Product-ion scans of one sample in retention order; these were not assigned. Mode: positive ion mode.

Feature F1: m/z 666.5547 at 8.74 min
73.066|78,74.070|7,89.063|8,117.093|14,145.124|97,146.124|7,157.124|7,175.134|17,279.058|16,295.228|16,296.233|8,313.229|8,323.089|27,325.204|24,326.204|8,337.103|9,339.254|15,349.179|7,357.262|100,358.269|25,365.138|33,383.275|7,393.201|15,401.289|55,402.292|14,419.218|11,437.231|19,445.319|9,463.240|9,577.383|7,663.397|30,663.465|42,663.898|20,663.966|10,664.396|8,664.475|16.

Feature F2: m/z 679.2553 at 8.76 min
337.107|43,338.109|12,365.138|100,366.141|25,367.144|4,677.453|4.

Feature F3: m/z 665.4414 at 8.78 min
117.091|9,175.134|4,177.121|2,215.146|2,233.177|2,235.035|2,279.063|6,295.224|5,313.204|2,313.238|3,323.091|6,325.203|4,337.108|2,339.255|3,357.262|15,358.266|7,365.137|7,366.141|2,389.247|2,393.204|3,401.290|9,402.292|3,419.222|2,437.231|2,445.320|3,447.294|2,463.242|2,505.341|2,577.406|2,621.421|2,662.409|2,662.473|2,663.394|5,663.464|9,663.552|3,665.440|100.

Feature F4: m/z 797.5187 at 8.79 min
117.090|1,143.106|1,184.073|6,279.064|1,295.230|1,323.087|6,324.085|1,337.106|1,339.249|2,357.265|2,367.116|3,383.279|1,401.290|7,402.294|1,403.296|1,411.134|1,437.228|1,445.317|5,446.321|2,463.247|2,481.251|1,489.344|2,507.272|2,551.302|1,777.560|1,780.567|1,781.570|1,794.526|1,794.579|1,795.544|2,797.521|100.

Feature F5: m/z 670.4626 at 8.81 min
87.045|1,115.078|1,117.091|3,157.104|1,175.135|4,177.118|1,186.126|1,215.147|1,233.178|1,255.160|1,313.204|2,325.200|2,331.206|1,365.134|2,366.148|1,371.241|1,389.253|3,429.286|1,447.299|3,448.300|1,505.338|1,563.383|2,564.377|1,621.423|2,622.441|1,667.378|1,667.456|3,667.514|3,667.946|1,668.421|1,668.526|2,670.463|100.

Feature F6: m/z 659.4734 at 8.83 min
81.033|10,99.082|28,108.087|17,115.076|28,117.092|100,118.095|7,125.002|9,157.107|19,157.122|27,175.135|78,186.124|13,233.178|39,255.159|11,313.202|21,314.208|7,331.211|15,371.243|13,387.238|10,389.253|47,390.259|11,429.286|13,445.286|8,447.297|62,448.302|13,503.324|13,505.340|60,506.340|18,545.378|7,563.386|34,564.384|11,621.426|26,622.420|10,643.464|14,656.448|7,657.418|10,657.471|12.

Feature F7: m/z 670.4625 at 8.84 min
99.081|2,117.092|4,157.105|1,175.134|3,186.127|1,215.149|1,233.179|2,278.993|1,291.222|1,313.202|1,325.204|1,331.208|1,365.139|3,389.253|2,407.209|4,447.296|3,503.323|1,505.336|3,561.365|1,563.380|2,564.392|1,617.313|1,621.425|3,622.426|1,667.451|3,667.513|2,668.456|1,668.530|1,670.464|100.

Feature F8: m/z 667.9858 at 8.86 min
117.092|17,133.088|3,146.982|4,157.105|7,175.134|12,186.125|6,233.180|8,278.996|4,279.059|4,295.227|4,313.203|5,313.233|7,323.091|5,325.203|8,331.212|3,357.264|21,358.270|4,365.139|7,371.244|4,389.257|9,393.202|4,401.292|6,402.297|3,419.218|4,437.230|4,445.279|3,447.296|7,448.299|4,505.333|8,563.380|6,564.383|3,621.424|9,622.440|3,664.470|3,665.441|100,666.445|44.

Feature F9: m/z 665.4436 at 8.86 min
99.082|4,115.078|4,117.093|9,133.087|2,136.063|2,146.985|2,157.122|3,175.135|9,186.126|4,233.178|5,235.038|2,278.991|2,279.063|7,313.200|2,313.240|6,323.093|4,325.204|3,331.212|4,357.264|14,358.267|3,365.140|6,389.255|5,393.204|4,401.290|6,402.295|2,437.233|4,447.297|7,505.340|7,563.378|5,621.422|4,662.417|2,662.938|2,663.383|5,663.459|10,663.554|3,665.443|100.

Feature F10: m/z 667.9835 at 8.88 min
87.046|2,99.080|3,115.077|4,117.093|9,146.985|3,157.107|4,175.136|8,186.123|3,233.176|5,278.991|2,279.061|6,295.227|3,311.296|2,313.200|3,313.239|8,323.086|4,325.199|5,331.214|2,357.263|17,358.266|2,365.137|9,389.254|7,393.206|5,401.292|5,407.206|5,437.230|4,445.285|3,447.299|3,505.336|5,506.341|3,563.383|4,577.388|2,621.423|5,665.441|100,666.446|42.

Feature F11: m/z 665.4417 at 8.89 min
89.059|2,99.083|2,115.076|3,117.092|6,146.982|2,157.104|2,175.135|4,233.177|2,278.991|3,279.065|5,295.230|3,313.202|2,313.240|6,323.088|4,325.199|3,331.211|2,357.266|19,358.268|3,365.137|7,375.203|2,389.257|4,393.205|4,401.291|5,402.294|2,419.224|2,437.218|3,447.293|3,505.351|3,563.384|4,621.415|2,662.431|3,662.485|2,663.398|2,663.460|9,663.885|2,665.441|100.

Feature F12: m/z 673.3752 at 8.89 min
365.138|3,407.207|12,408.208|3,617.307|3,669.455|2,669.956|20,670.461|100,670.964|70,671.464|33,673.375|29.

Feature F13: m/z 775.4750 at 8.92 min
71.087|1,133.085|3,184.074|11,337.109|12,338.109|2,459.326|32,460.329|11,461.334|3,477.337|1,772.523|1,772.584|2,773.386|5,773.467|2,773.536|3,775.473|100.

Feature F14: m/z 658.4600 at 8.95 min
89.060|9,97.066|22,99.081|8,115.075|100,116.079|13,117.092|10,133.086|14,156.096|14,169.026|11,173.118|11,175.132|16,185.118|13,213.113|8,227.129|11,231.161|13,233.179|7,253.136|6,271.150|6,311.188|13,329.192|12,331.216|6,369.230|14,387.237|33,445.281|19,446.282|7,485.311|7,501.302|6,503.318|20,561.367|13,563.370|7,619.402|14,621.417|8,643.456|21,655.432|33,655.933|21,656.450|8.

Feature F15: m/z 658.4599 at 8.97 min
99.081|11,109.101|6,115.075|50,117.092|14,156.099|6,157.122|7,173.120|12,175.134|10,185.117|15,231.158|7,255.158|5,311.187|5,313.278|6,329.191|6,331.213|5,387.237|13,389.242|7,445.275|10,503.321|11,506.337|6,561.355|7,632.433|5,643.456|15,655.436|100,655.864|7,655.937|59,656.437|51,656.938|9.

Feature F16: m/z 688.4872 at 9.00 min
87.046|10,89.058|10,99.080|18,108.086|11,115.076|17,117.091|100,118.095|10,133.088|13,157.102|10,157.123|19,175.132|87,186.125|19,233.174|31,255.157|13,273.168|10,291.218|12,313.201|28,331.208|21,337.110|12,371.242|15,389.249|52,429.276|11,445.280|10,447.294|64,505.335|46,563.377|36,621.421|28,622.416|18,679.460|20,680.454|15,685.492|28,686.459|26,686.962|20,688.493|25.

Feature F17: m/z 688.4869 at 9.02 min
81.032|11,87.044|16,99.082|32,108.087|18,115.076|13,117.092|100,157.122|23,175.134|90,186.122|18,233.176|42,255.157|16,291.215|13,313.199|28,331.212|28,332.212|11,337.106|11,371.239|22,389.253|64,390.256|10,429.282|11,445.274|9,447.295|77,448.299|20,503.319|10,505.332|63,506.342|13,561.364|10,563.376|46,564.383|14,621.417|35,622.422|11,661.450|11,679.460|40,685.486|12,686.457|14,686.949|10.

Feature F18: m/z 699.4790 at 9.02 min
81.032|1,99.081|1,115.076|1,117.091|4,157.104|2,175.133|3,184.075|21,186.125|3,215.148|1,233.175|2,291.217|1,313.203|1,331.212|1,339.288|1,371.235|1,389.256|2,390.252|1,401.232|1,429.285|1,447.292|4,448.293|1,505.336|3,506.330|1,561.363|1,563.379|3,564.383|1,621.420|2,679.469|2,681.468|1,696.469|1,697.454|1,699.478|100.

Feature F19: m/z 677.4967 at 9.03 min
79.065|3,87.044|5,99.081|3,108.087|7,115.075|3,117.091|12,137.108|3,157.123|7,175.134|7,233.175|2,337.105|53,338.109|7,365.136|100,366.139|17,367.143|3,674.489|2.

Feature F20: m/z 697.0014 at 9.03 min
87.046|12,99.083|13,115.074|10,117.092|100,157.103|38,175.134|60,184.076|10,186.125|37,233.175|34,255.162|13,291.219|13,313.196|26,331.209|28,371.243|16,389.250|45,429.291|11,447.291|60,448.298|16,505.338|55,506.336|12,545.361|11,563.378|46,564.380|11,603.415|10,621.419|29,622.425|17,679.462|28,680.459|11,693.451|18,694.464|15,695.469|27.

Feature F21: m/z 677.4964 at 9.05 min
87.045|6,99.081|3,108.087|10,115.075|5,117.092|13,137.106|4,157.122|7,175.134|10,233.175|5,243.097|2,337.105|44,338.108|9,365.136|100,366.140|18,367.143|3,674.488|2.

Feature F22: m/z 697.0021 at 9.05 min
81.031|14,99.080|33,115.076|34,117.091|92,118.095|16,157.106|33,175.134|100,186.125|39,215.146|13,233.175|41,234.176|11,244.164|17,291.218|21,313.201|26,331.208|33,337.105|12,371.240|28,387.235|13,389.252|67,390.258|21,445.275|14,447.291|67,448.295|22,503.319|17,505.338|76,506.340|20,545.369|12,563.377|48,564.386|12,621.419|43,622.421|17,679.463|46,680.473|12,693.456|49,694.452|25,695.461|23.

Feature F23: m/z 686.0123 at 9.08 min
81.032|17,87.044|16,99.081|28,108.087|21,115.076|73,117.092|100,118.094|11,133.086|13,157.103|35,157.122|35,173.117|13,175.133|66,186.124|23,233.175|52,255.160|16,311.184|14,313.200|28,331.212|36,371.239|20,387.240|16,389.250|58,429.292|11,445.282|24,447.292|80,448.298|25,487.325|13,503.325|20,505.334|53,545.367|14,561.361|23,563.373|52,564.374|14,621.415|41,622.420|13,679.455|37,684.434|11.

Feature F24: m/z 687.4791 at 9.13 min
81.031|6,97.065|9,99.080|10,115.076|100,116.080|7,117.090|24,156.097|8,157.123|13,173.118|12,175.132|7,185.115|10,231.156|9,233.173|7,289.200|5,311.184|11,329.194|9,331.213|5,337.106|7,369.223|7,387.235|27,388.241|5,389.251|9,427.270|8,445.276|26,447.286|15,503.319|14,505.330|7,561.361|9,563.379|12,619.401|6,621.416|7,677.432|9,679.463|6,684.458|24,684.959|18,685.457|16.

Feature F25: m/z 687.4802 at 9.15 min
87.045|8,89.057|6,97.066|9,99.083|6,115.076|100,117.092|18,133.085|6,156.093|7,157.123|5,158.127|6,173.118|13,175.135|9,185.122|5,231.158|10,311.183|24,329.194|11,337.104|5,369.219|7,387.238|21,389.253|6,445.276|18,446.281|6,447.291|8,503.325|19,504.324|8,505.333|9,561.359|9,619.389|5,621.415|9,661.954|6,677.447|8,684.453|89,684.955|70,685.347|7,685.458|31,685.959|7.

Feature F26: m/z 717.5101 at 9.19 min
99.081|21,108.088|13,117.091|100,137.105|15,157.106|33,157.123|38,166.128|11,175.134|78,184.074|20,186.124|31,233.176|61,291.220|16,313.197|20,331.209|30,351.223|13,371.239|22,380.243|12,389.251|62,390.256|13,409.267|28,409.774|14,429.282|16,438.290|21,447.292|74,467.307|19,496.326|23,505.331|56,506.336|13,545.369|11,554.370|12,561.349|14,563.377|38,564.384|18,621.418|39,679.461|45,715.535|17.

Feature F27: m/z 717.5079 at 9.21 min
87.046|11,99.081|19,108.086|16,115.075|10,117.091|100,157.106|19,157.123|30,175.133|81,184.074|19,186.123|27,233.174|42,255.161|13,291.218|10,313.201|22,331.208|23,371.243|11,380.251|9,389.251|47,390.251|10,409.267|10,438.288|19,447.293|74,448.300|17,467.307|17,496.332|10,505.334|55,506.335|21,525.356|11,561.360|10,563.377|41,564.378|14,621.415|34,622.416|9,679.469|30,680.459|13,715.538|17.

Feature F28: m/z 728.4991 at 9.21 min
99.080|1,117.092|4,157.103|2,175.133|4,184.074|3,186.125|2,215.145|1,233.173|2,255.156|1,313.197|1,331.210|1,371.240|1,389.253|5,390.253|1,447.294|5,448.304|1,505.334|4,506.337|1,563.376|3,564.380|1,621.416|3,679.461|2,680.459|1,724.965|5,725.402|1,725.492|10,725.833|10,725.964|1,726.165|7,726.501|4,726.836|2,728.499|100.

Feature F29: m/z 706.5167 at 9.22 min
79.064|2,86.096|2,87.045|11,99.081|7,108.086|14,115.075|8,117.092|23,118.096|3,137.106|5,157.123|8,159.140|2,166.129|4,175.133|22,184.073|100,185.077|10,233.175|10,291.217|3,309.225|2,365.136|64,366.139|14,401.287|3,651.344|3,687.482|3,702.955|12,703.456|13,703.533|7,703.960|4,704.460|3,704.544|4.

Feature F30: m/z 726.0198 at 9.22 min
87.045|8,99.079|9,115.075|15,117.091|50,157.105|21,157.121|16,175.133|39,186.125|15,215.147|15,233.176|26,244.166|8,273.189|8,313.199|16,331.210|13,371.241|14,389.252|36,438.287|8,447.293|50,448.300|9,503.320|8,505.336|37,506.338|10,563.378|24,564.377|8,621.418|24,622.421|10,679.461|31,723.393|16,723.479|53,724.472|100.

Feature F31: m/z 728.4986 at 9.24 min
81.032|1,99.081|1,115.076|1,117.091|4,157.104|2,157.120|2,175.133|3,184.073|1,186.124|2,233.174|2,255.159|1,291.215|1,313.197|1,331.209|2,371.243|1,389.251|5,390.254|1,429.280|1,447.292|3,448.298|1,505.333|4,506.330|1,563.375|3,564.382|1,619.406|1,621.417|3,622.419|1,679.462|2,680.459|1,724.969|2,725.495|7,725.836|6,726.167|5,726.499|3,726.833|1,728.499|100.

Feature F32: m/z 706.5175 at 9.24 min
59.051|2,86.098|2,87.044|17,99.081|12,101.098|2,108.086|24,115.076|16,117.091|36,118.095|2,137.107|10,157.123|14,166.126|5,175.134|32,176.136|3,184.073|100,185.076|7,195.150|2,215.164|2,231.160|2,233.174|15,251.183|2,291.220|2,309.229|4,333.038|3,337.104|3,340.295|3,365.137|72,366.139|12,367.273|3,425.313|3,702.956|11,703.459|9,703.517|6,703.576|3,703.960|4,704.540|2.

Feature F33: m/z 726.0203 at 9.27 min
99.080|42,115.075|36,117.091|98,157.104|52,157.122|43,175.133|76,186.124|69,215.146|18,233.175|48,291.221|17,313.198|35,331.210|31,337.104|48,371.241|20,389.250|88,390.253|17,409.270|17,438.290|23,447.294|100,448.296|22,503.313|16,505.336|89,506.337|28,563.379|74,564.370|17,621.417|53,622.417|26,679.462|55,723.394|20,723.477|94,724.389|15,724.476|68.

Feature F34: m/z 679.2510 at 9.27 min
337.105|45,338.109|12,365.136|100,366.139|21,367.142|2.

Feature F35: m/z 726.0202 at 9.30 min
99.082|27,115.076|64,117.091|75,157.106|27,157.122|35,175.133|48,186.125|39,215.148|17,233.176|29,313.198|28,331.214|34,337.104|19,371.242|19,387.238|21,389.250|65,409.267|29,409.769|17,438.792|33,445.272|18,447.293|64,448.303|16,496.331|20,503.319|21,505.334|84,506.332|22,563.375|65,564.374|19,621.420|71,679.463|46,680.469|21,723.401|16,723.479|100,724.483|61.

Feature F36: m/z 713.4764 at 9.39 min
81.031|2,87.045|10,99.080|4,108.086|7,115.075|5,117.091|7,137.108|4,157.121|5,166.129|4,175.133|7,186.125|2,203.129|2,233.176|4,291.217|2,331.212|2,337.104|2,371.239|2,389.252|6,409.262|2,417.246|2,429.278|2,438.287|3,445.280|2,447.293|7,475.288|2,505.336|7,506.338|2,563.376|6,621.427|5,679.457|5,680.459|2,690.474|3,690.983|2,691.476|2,710.464|4,713.476|100.

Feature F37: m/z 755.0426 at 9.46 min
87.045|12,99.081|21,115.076|39,117.091|91,157.104|39,157.123|28,175.133|78,184.074|53,186.124|51,215.147|22,233.175|46,244.167|23,255.155|15,273.184|13,291.216|14,313.200|32,331.211|26,371.239|13,389.252|71,390.254|21,445.272|15,447.294|100,448.294|20,505.336|65,506.339|23,561.361|15,563.375|61,564.380|15,621.417|53,622.425|23,677.447|12,679.460|35,680.461|23,737.499|30,738.509|19,753.487|37.

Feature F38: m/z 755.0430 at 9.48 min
99.081|18,108.086|16,115.076|40,117.091|100,157.105|36,157.121|30,175.133|62,184.073|54,186.125|42,215.145|23,233.175|38,244.168|12,291.215|18,313.199|25,331.210|28,371.241|15,387.234|12,389.252|83,390.257|15,445.278|15,447.293|92,448.295|20,503.317|18,505.333|66,506.342|19,563.375|61,564.378|24,619.403|13,621.420|52,622.422|19,679.462|51,680.463|17,737.499|44,738.513|18,751.515|13,753.492|28.

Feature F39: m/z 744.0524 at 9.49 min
81.032|14,87.045|15,99.080|29,108.086|17,115.076|88,117.091|100,157.105|23,157.122|27,175.133|72,184.074|43,186.124|18,233.175|44,255.158|12,313.197|20,331.212|24,371.242|14,387.237|30,389.254|67,429.281|11,445.276|28,447.295|77,503.319|26,505.336|66,506.337|16,561.362|18,563.375|56,564.381|16,619.402|16,621.418|48,622.422|19,677.443|14,679.460|47,680.463|14,737.503|34,738.507|12,742.496|19.

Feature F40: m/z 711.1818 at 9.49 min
81.031|7,87.045|23,99.080|15,101.060|17,108.087|35,115.076|23,117.092|63,137.108|36,157.122|35,166.128|22,175.133|46,177.120|7,186.124|13,195.151|6,215.164|8,233.176|25,262.255|16,280.263|9,313.202|11,331.212|7,337.108|13,365.135|100,366.141|76,367.142|12,371.240|8,389.255|12,447.294|12,505.333|13,563.376|23,621.416|17,622.431|7,679.464|17,694.633|7,707.505|9,708.496|11,709.463|38.

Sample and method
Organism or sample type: Homo sapiens
Acquired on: maXis
Preparation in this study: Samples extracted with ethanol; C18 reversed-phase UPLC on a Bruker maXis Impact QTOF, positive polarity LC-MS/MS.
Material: oral cavity swab
Clinical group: healthy late preterm infant
Method: C18 RP-UPLC maXis Impact positive mode
Tags: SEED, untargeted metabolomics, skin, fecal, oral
